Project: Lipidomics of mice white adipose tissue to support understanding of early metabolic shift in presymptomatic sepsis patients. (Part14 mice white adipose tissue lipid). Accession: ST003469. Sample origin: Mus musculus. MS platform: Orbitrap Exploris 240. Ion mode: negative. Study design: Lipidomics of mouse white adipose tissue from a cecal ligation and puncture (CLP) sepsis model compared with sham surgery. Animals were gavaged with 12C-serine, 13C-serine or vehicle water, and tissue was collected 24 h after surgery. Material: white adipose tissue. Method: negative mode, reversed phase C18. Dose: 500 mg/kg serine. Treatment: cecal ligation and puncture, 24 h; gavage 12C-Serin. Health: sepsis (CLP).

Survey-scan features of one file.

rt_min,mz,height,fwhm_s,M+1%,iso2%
0.55,220.814,6.4e6,2,-,-
0.55,218.817,6.4e6,2,-,-
0.55,222.811,2.2e6,2,-,-
0.55,207.837,1.7e6,4,-,-
0.55,205.840,1.7e6,4,-,-
0.56,241.824,2.9e6,3,-,-
0.56,243.820,2.2e6,3,-,-
0.60,298.943,1.0e7,3,4,4
0.62,206.973,4.3e6,9,5,2
0.64,328.995,3.4e6,5,12,8
0.65,223.028,5.3e6,5,-,-
0.65,357.008,3.2e6,5,19,9
0.65,311.002,2.7e6,5,19,9
0.65,329.927,2.2e6,5,18,45
0.65,375.932,1.4e6,5,18,42
0.66,281.010,4.9e6,5,-,-
0.66,299.934,1.8e6,5,-,-
0.66,309.963,1.3e6,5,15,10
0.72,385.021,4.9e6,4,24,13
0.72,403.945,4.6e6,4,26,46
0.72,413.974,2.5e6,4,26,13
0.75,297.047,4.4e6,4,-,-
0.76,383.982,1.4e7,5,22,11
0.76,503.084,2.6e6,4,42,23
0.76,608.036,1.7e6,5,53,-
0.77,355.028,3.3e7,5,20,10
0.77,532.038,2.4e7,4,45,26
0.77,223.028,1.3e7,4,-,-
0.77,239.060,4.8e6,5,-,-
0.77,202.079,3.8e6,5,10,-
0.77,225.008,2.8e6,3,-,-
0.77,224.027,1.6e6,5,12,-
0.77,530.042,1.4e6,5,43,-
0.77,225.025,1.4e6,4,-,-
0.78,373.953,1.8e7,6,23,41
0.78,431.026,1.2e6,6,39,13
0.79,363.924,5.9e6,5,21,70
0.81,578.043,6.2e6,3,43,31
0.81,568.014,2.0e6,3,36,43
0.81,549.090,1.2e6,3,46,24
0.83,401.034,2.0e7,4,22,10
0.83,595.095,6.9e6,3,39,29
0.83,624.049,6.9e6,3,49,31
0.83,614.020,6.5e6,3,45,57
0.83,409.930,3.5e6,5,21,76
0.83,419.959,2.9e6,5,26,44
0.83,373.039,2.2e6,4,19,18
0.83,429.987,1.3e6,3,34,11
0.83,401.898,1.3e6,4,23,41
0.83,603.991,1.2e6,3,49,79
0.86,317.101,1.4e6,3,13,-
0.88,652.062,2.1e6,3,55,41
0.89,429.047,2.1e7,4,28,15
0.89,447.972,1.6e7,4,29,50
0.89,458.001,1.1e7,4,30,18
0.89,680.075,6.0e6,3,56,39
0.90,437.943,6.6e6,4,28,80
0.90,388.155,2.5e6,3,33,6
0.90,441.937,1.3e6,4,24,11
0.93,415.032,2.9e6,4,27,14
0.93,433.956,2.3e6,4,30,45
0.98,223.028,2.6e6,5,-,-
1.01,507.939,1.6e6,3,35,47
1.03,313.078,1.7e6,4,21,13
1.06,505.045,8.0e6,3,33,20
1.06,513.941,2.8e6,3,39,90
1.06,523.969,2.6e6,2,41,60
1.07,389.076,7.5e6,3,31,17
1.07,435.082,4.2e6,3,33,16
1.08,828.113,6.5e6,3,73,-
1.08,373.045,2.5e6,3,30,20
1.08,202.079,2.4e6,4,11,-
1.10,503.066,2.4e7,4,36,18
1.10,521.991,1.6e7,5,38,50
1.10,532.019,1.1e7,4,41,21
1.10,511.962,7.7e6,5,39,75
1.10,489.014,2.0e6,4,34,19
1.10,515.957,1.6e6,5,36,-
1.10,864.089,1.3e6,3,71,101
1.27,489.050,2.6e6,4,35,19
1.27,507.975,2.6e6,4,34,52
1.36,521.991,4.8e6,6,36,53
1.36,551.983,2.8e6,3,40,56
1.36,373.045,2.7e6,3,28,20
1.36,532.019,2.7e6,6,38,25
1.36,533.059,2.7e6,3,44,27
1.36,297.047,2.0e6,7,-,-
1.36,562.012,1.5e6,3,42,29
1.36,587.960,1.3e6,4,43,80
1.37,503.066,4.8e6,6,37,25
1.38,511.962,1.8e6,5,34,83
1.39,581.958,3.4e6,3,41,55
1.39,563.033,3.2e6,3,40,30
1.39,591.986,1.6e6,3,44,25
1.39,571.929,1.3e6,3,43,87
1.41,447.064,1.4e6,4,34,19
1.42,573.390,3.6e6,4,28,6
1.44,577.085,3.3e7,5,45,27
1.44,596.009,1.5e7,6,48,59
1.44,223.028,1.4e7,3,-,-
1.44,239.060,1.2e7,3,-,-
1.44,606.038,1.0e7,5,49,29
1.44,976.150,9.5e6,4,96,86
1.44,373.045,8.5e6,3,28,18
1.44,1012.127,3.5e6,4,80,101
1.44,202.079,2.8e6,5,12,-
1.44,589.977,2.4e6,7,-,-
1.44,993.202,2.1e6,4,93,81
1.44,224.027,1.8e6,3,8,-
1.44,240.059,1.7e6,3,9,-
1.44,225.025,1.2e6,3,-,-
1.44,241.056,1.2e6,3,-,-
1.45,463.095,1.8e6,3,31,22
1.46,585.981,8.8e6,7,41,86
1.52,581.958,1.3e6,4,37,60
1.53,206.973,2.8e6,32,5,-
1.53,426.103,1.7e6,3,18,57
1.82,473.073,4.2e6,4,33,17
1.82,491.998,2.5e6,4,35,48
1.82,502.027,1.7e6,4,33,18
1.82,481.969,1.4e6,4,32,75
1.88,447.064,2.0e6,3,39,21
1.89,299.026,1.9e6,3,-,-
1.89,438.059,1.6e6,5,24,85
2.01,659.999,8.0e6,6,53,96
2.02,651.104,2.7e7,5,52,35
2.02,1162.163,5.2e6,4,64,50
2.02,1160.164,4.0e6,4,97,-
2.02,202.079,3.2e6,5,11,-
2.02,663.994,3.1e6,6,43,20
2.02,1141.239,2.6e6,4,99,98
2.02,225.025,2.5e6,5,-,-
2.02,561.131,1.3e6,5,45,-
2.03,239.060,3.5e7,5,-,-
2.03,223.028,2.2e7,5,-,-
2.03,313.078,1.7e7,5,20,14
2.03,670.028,1.1e7,7,53,67
2.03,1124.187,8.1e6,4,102,94
2.03,680.057,6.8e6,7,61,38
2.03,581.140,6.4e6,5,55,34
2.03,240.058,4.4e6,5,8,9
2.03,241.056,3.7e6,5,-,-
2.03,224.027,3.1e6,5,7,6
2.03,571.111,2.7e6,5,42,59
2.03,297.047,2.1e6,5,-,-
2.04,480.309,1.4e6,4,23,-
2.06,327.233,2.8e6,4,25,-
2.07,523.062,1.8e6,4,47,30
2.09,454.134,2.0e6,4,21,59
2.16,454.134,5.2e6,3,21,60
2.16,206.973,2.9e6,16,-,-
2.16,490.111,2.0e6,3,24,93
2.17,371.066,1.3e6,8,29,16
2.20,667.533,3.0e7,3,39,9
2.20,666.536,6.5e6,4,-,-
2.20,304.914,1.9e6,8,6,-
2.20,325.184,1.8e6,5,21,4
2.20,311.169,1.8e6,5,18,5
2.23,445.239,2.8e6,7,26,5
2.24,464.163,1.3e6,7,21,29
2.25,567.088,4.1e7,3,51,35
2.25,521.082,1.2e7,3,45,33
2.25,454.134,6.1e6,4,21,59
2.25,299.026,2.1e6,3,-,-
2.25,490.111,2.1e6,4,20,93
2.25,303.233,1.8e6,3,22,-
2.25,202.079,1.2e6,7,-,-
2.26,507.121,3.0e6,3,40,24
2.26,557.059,1.7e6,3,48,63
2.26,635.076,1.6e6,4,48,25
2.28,671.099,6.2e6,4,66,46
2.29,447.064,2.4e6,4,37,27
2.36,577.085,2.1e7,3,45,29
2.36,596.009,1.4e7,3,47,61
2.36,585.980,1.3e7,3,45,83
2.36,976.149,4.8e6,3,73,71
2.36,589.975,4.2e6,3,26,14
2.36,575.109,3.7e6,3,51,-
2.37,497.093,1.2e7,4,50,62
2.37,923.238,6.9e6,3,78,65
2.37,606.038,4.4e6,4,52,36
2.37,501.087,1.6e6,4,-,-
2.37,524.112,1.2e6,4,41,-
2.38,202.079,8.7e6,5,12,-
2.38,203.087,3.2e6,3,-,-
2.38,371.065,1.2e6,4,-,-
2.39,461.116,3.9e8,4,43,26
2.39,507.121,1.9e8,6,45,28
2.39,465.110,9.6e6,4,21,-
2.39,417.072,2.0e6,4,38,-
2.40,534.302,2.6e6,3,-,-
2.40,444.068,1.2e6,6,-,-
2.41,279.233,4.5e6,3,21,-
2.41,325.184,4.4e6,4,22,-
2.41,311.169,4.3e6,4,18,-
2.41,440.074,4.2e6,6,22,94
2.41,206.973,3.5e6,31,-,-
2.41,470.161,3.3e6,4,24,-
2.41,704.395,2.9e6,3,42,-
2.41,441.207,2.2e6,4,-,-
